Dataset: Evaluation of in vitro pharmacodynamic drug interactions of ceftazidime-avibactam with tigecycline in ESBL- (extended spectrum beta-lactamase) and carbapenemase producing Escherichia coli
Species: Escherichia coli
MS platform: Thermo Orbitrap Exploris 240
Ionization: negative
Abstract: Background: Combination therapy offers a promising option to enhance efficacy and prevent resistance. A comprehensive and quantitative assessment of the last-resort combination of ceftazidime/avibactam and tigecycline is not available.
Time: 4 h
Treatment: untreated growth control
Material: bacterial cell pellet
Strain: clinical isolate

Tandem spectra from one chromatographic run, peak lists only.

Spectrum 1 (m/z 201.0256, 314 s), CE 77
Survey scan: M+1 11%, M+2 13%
strong (>30%): 59.0139
weak (<5%): 157.0359 201.0265 61.9885

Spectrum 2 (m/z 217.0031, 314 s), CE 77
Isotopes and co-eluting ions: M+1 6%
strong (>30%): 59.0139
medium (5-30%): 174.9921
weak (<5%): 217.0042 203.9595

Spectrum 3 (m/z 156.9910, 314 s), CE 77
strong (>30%): 59.0140
medium (5-30%): 143.1201 61.9905 44.9646

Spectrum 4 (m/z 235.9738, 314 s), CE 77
strong (>30%): 59.0139
medium (5-30%): 177.0928 192.1169 151.1716 129.9564 154.9670

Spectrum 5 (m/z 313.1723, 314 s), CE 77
strong (>30%): 137.1047
medium (5-30%): 70.9445 295.9313 272.1714 51.9801 93.0364 185.0494 87.0933

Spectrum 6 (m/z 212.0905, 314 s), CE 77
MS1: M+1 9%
strong (>30%): 130.0876
medium (5-30%): 61.9887 152.9164 107.9160 161.1382

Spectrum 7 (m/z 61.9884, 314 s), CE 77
strong (>30%): 61.9885
medium (5-30%): 45.9935

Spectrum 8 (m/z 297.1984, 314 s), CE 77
strong (>30%): 137.1047
weak (<5%): 97.9565 161.0224 68.8847 70.0872

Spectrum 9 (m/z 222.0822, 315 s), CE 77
strong (>30%): 61.9885 123.9022
medium (5-30%): 72.9875
weak (<5%): 72.9556

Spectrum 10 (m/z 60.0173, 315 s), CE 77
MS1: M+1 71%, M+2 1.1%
strong (>30%): 60.0173

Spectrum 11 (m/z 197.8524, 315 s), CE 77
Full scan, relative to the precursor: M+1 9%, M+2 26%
strong (>30%): 61.9885
weak (<5%): 45.9936 64.2564

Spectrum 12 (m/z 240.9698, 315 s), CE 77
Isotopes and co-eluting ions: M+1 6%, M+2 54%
strong (>30%): 59.0139
medium (5-30%): 134.9631 166.9759

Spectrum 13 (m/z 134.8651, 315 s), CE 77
strong (>30%): 134.8656
weak (<5%): 64.0746

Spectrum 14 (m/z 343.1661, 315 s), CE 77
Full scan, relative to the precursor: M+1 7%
strong (>30%): 137.1051 91.3737 75.5816 72.5334 65.5686

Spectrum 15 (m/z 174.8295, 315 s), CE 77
strong (>30%): 174.8279
medium (5-30%): 134.2654 53.0532 126.2455 70.8876 40.1025 92.6681 71.5137

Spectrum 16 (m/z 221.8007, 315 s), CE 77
strong (>30%): 61.9885 123.9023
medium (5-30%): 221.8010 91.9203 88.9726 210.2429

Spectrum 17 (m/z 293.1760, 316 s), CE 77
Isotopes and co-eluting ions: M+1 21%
strong (>30%): 221.1549 220.1469 236.1059
medium (5-30%): 192.1164 71.0141
weak (<5%): 236.1339 96.9598 246.9819 293.1762 287.7257 193.1602 251.0151 98.9905

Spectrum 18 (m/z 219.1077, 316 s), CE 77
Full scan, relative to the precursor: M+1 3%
strong (>30%): 137.1047
weak (<5%): 59.0140

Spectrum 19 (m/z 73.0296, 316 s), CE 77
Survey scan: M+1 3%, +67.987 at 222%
strong (>30%): 73.0296
weak (<5%): 42.6690

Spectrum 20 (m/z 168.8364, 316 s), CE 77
strong (>30%): 168.8369
medium (5-30%): 152.0622 150.7855 101.3564 133.2758 108.7074 162.7161 73.3899 52.8510 80.1361

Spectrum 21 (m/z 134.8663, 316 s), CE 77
strong (>30%): 134.8656
weak (<5%): 65.0162

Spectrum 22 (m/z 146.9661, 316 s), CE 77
strong (>30%): 61.9885
weak (<5%): 45.9935

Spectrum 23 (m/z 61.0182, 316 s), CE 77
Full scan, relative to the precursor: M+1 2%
strong (>30%): 61.0182

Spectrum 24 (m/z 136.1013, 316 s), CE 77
strong (>30%): 136.1013
weak (<5%): 45.9078

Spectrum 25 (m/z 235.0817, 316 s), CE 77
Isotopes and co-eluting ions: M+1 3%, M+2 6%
strong (>30%): 137.1047 59.0140
medium (5-30%): 186.9700 69.9697

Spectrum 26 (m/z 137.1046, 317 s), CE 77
strong (>30%): 137.1048
weak (<5%): 90.0958

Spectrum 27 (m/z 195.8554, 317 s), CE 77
strong (>30%): 61.9885
weak (<5%): 45.9935

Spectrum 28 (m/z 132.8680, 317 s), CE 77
strong (>30%): 132.8681
weak (<5%): 114.5325 72.3765 51.3516

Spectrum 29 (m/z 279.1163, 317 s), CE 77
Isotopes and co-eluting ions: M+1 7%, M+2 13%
strong (>30%): 137.1047
medium (5-30%): 279.1160 110.8850 106.5118 189.2480 87.4642 54.1322

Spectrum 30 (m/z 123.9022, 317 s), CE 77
strong (>30%): 123.9023
medium (5-30%): 55.5607 49.4349
